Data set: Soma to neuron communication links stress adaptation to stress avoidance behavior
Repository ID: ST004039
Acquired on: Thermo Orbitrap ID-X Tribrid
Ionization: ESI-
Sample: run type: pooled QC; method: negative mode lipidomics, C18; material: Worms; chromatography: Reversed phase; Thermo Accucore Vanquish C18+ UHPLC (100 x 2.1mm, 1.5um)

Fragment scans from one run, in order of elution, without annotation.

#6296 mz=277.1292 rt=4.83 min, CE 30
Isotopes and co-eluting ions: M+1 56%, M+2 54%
strong (>30%): 59.014 217.109 260.303

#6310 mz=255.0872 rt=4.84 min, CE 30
strong (>30%): 255.233
weak (<5%): 255.163 255.177 255.303

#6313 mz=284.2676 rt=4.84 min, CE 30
strong (>30%): 284.268
medium (5-30%): 59.014 64.969 73.000 87.009 164.124

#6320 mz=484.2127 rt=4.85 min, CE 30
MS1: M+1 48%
strong (>30%): 59.014 255.233
medium (5-30%): 61.988 73.090 484.217

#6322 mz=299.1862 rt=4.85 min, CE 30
strong (>30%): 59.014 87.009 217.005 299.189
medium (5-30%): 239.110

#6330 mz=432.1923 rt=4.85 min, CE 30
strong (>30%): 59.014 255.233 400.124 401.124 432.192
medium (5-30%): 61.978 61.988 108.093 118.998 144.024 244.976 256.239

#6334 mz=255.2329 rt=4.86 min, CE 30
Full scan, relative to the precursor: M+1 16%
strong (>30%): 255.233
weak (<5%): 255.163 255.304

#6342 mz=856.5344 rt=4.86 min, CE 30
strong (>30%): 241.218 281.249
medium (5-30%): 275.166 434.904

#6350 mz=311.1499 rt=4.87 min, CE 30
strong (>30%): 223.207

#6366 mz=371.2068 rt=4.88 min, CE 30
strong (>30%): 59.014 87.009 337.277 339.162

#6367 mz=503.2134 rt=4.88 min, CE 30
strong (>30%): 503.211
medium (5-30%): 59.014 97.065 100.934 112.891 128.028 170.132 255.234 371.859

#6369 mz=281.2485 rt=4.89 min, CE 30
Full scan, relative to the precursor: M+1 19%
strong (>30%): 281.249
weak (<5%): 281.168 281.184 281.330

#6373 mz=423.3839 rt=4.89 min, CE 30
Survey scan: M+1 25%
strong (>30%): 423.385
weak (<5%): 57.057 61.988 127.041 265.784

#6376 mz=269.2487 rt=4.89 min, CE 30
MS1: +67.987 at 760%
strong (>30%): 269.249
medium (5-30%): 269.176 269.212
weak (<5%): 269.139

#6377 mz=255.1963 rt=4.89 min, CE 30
strong (>30%): 255.233
weak (<5%): 255.163 255.304

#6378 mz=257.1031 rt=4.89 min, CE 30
strong (>30%): 256.236 257.239
weak (<5%): 256.165 256.306 257.140

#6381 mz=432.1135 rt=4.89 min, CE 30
strong (>30%): 59.014 255.233 400.125
medium (5-30%): 61.988 63.884 92.859 244.977 383.839 401.124

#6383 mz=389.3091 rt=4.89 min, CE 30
strong (>30%): 59.014
medium (5-30%): 113.061 329.157 356.300

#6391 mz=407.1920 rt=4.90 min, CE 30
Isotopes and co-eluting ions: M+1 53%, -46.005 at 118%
strong (>30%): 59.014 87.009 99.907 117.144 132.823 137.911 267.193 316.873 400.309

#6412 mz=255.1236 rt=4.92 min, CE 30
strong (>30%): 255.233
weak (<5%): 255.163

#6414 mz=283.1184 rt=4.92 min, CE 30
strong (>30%): 282.252 283.259
weak (<5%): 283.157 283.191

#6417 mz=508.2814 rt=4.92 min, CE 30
strong (>30%): 61.988 311.296
medium (5-30%): 99.123 123.838 508.278

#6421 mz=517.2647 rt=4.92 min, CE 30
strong (>30%): 57.034 59.014 61.988 121.886 215.965

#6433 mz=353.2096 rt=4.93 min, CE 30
strong (>30%): 72.073 137.176 255.234

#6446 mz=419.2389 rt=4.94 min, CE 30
strong (>30%): 59.014 97.067 255.233 281.250 337.237
medium (5-30%): 111.948 141.018 146.161

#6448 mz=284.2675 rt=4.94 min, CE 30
strong (>30%): 284.264
medium (5-30%): 54.916 59.014 127.725
weak (<5%): 54.324 77.688

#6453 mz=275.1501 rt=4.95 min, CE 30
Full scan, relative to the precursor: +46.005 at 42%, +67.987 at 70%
strong (>30%): 59.014 99.046 143.073 275.152
medium (5-30%): 87.009 112.945

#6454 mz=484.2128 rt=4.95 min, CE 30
strong (>30%): 59.014 61.988 106.540 230.305 251.603 334.631

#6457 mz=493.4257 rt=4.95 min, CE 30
strong (>30%): 59.014 61.989 493.431
medium (5-30%): 113.897 145.886 186.199 428.156

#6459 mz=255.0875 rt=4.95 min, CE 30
strong (>30%): 255.233

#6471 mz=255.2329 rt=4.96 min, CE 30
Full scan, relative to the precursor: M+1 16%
strong (>30%): 255.233
weak (<5%): 255.162 255.203 255.288 255.303

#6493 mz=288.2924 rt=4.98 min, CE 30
strong (>30%): 59.014
medium (5-30%): 203.973 227.973 228.979 288.293
weak (<5%): 57.067 76.048 185.963 236.836 266.751

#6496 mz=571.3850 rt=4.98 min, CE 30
strong (>30%): 72.004 113.061 153.055 221.030 446.476

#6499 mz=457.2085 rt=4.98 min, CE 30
strong (>30%): 59.014 281.248 425.142 457.209
medium (5-30%): 67.883 68.073 136.943 226.273 297.933

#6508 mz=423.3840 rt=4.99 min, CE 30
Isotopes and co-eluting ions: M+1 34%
strong (>30%): 423.385
weak (<5%): 94.201 124.370

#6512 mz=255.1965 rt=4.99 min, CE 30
strong (>30%): 255.233
weak (<5%): 255.161 255.202 255.287 255.303

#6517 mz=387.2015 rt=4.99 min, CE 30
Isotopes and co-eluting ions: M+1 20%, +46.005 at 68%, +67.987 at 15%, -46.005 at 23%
strong (>30%): 59.014
medium (5-30%): 62.857 68.203 139.822 171.225 197.295

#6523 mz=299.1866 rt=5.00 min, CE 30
strong (>30%): 59.014 59.041 87.009 97.066 99.045 217.003 299.189

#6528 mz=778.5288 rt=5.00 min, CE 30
strong (>30%): 778.527
medium (5-30%): 94.324 147.687 170.983 175.172

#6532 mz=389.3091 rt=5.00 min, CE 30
strong (>30%): 59.014
medium (5-30%): 91.448 111.926 145.264 184.409 369.279

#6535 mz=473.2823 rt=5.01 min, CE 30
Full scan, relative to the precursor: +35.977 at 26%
strong (>30%): 59.014 473.283
medium (5-30%): 50.961 52.908 59.996 75.058

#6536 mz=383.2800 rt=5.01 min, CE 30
strong (>30%): 59.014 125.988 383.283

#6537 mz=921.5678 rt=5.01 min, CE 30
strong (>30%): 263.578 305.249 846.920

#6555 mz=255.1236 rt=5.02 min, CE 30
strong (>30%): 255.233
weak (<5%): 255.162 255.201 255.286 255.303

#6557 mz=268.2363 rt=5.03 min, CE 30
strong (>30%): 268.236
medium (5-30%): 51.594 66.787 69.224 96.696 105.919 120.534 129.219 175.459 199.330 216.536

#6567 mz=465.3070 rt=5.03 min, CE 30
strong (>30%): 52.899 59.014 61.988 292.250 297.855 343.417 455.973
medium (5-30%): 53.018

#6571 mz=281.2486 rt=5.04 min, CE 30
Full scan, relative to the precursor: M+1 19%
strong (>30%): 281.249
weak (<5%): 281.168 281.313 281.330

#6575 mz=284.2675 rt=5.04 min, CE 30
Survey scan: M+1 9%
strong (>30%): 284.267
medium (5-30%): 57.034 59.014 249.189

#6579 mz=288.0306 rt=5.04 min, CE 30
strong (>30%): 59.014
medium (5-30%): 203.972 227.974
weak (<5%): 79.027 88.068 107.922 185.963 228.980

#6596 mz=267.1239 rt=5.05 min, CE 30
strong (>30%): 267.233
medium (5-30%): 267.160

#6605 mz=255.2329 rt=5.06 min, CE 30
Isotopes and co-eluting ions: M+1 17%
strong (>30%): 255.233
weak (<5%): 255.162 255.201 255.303
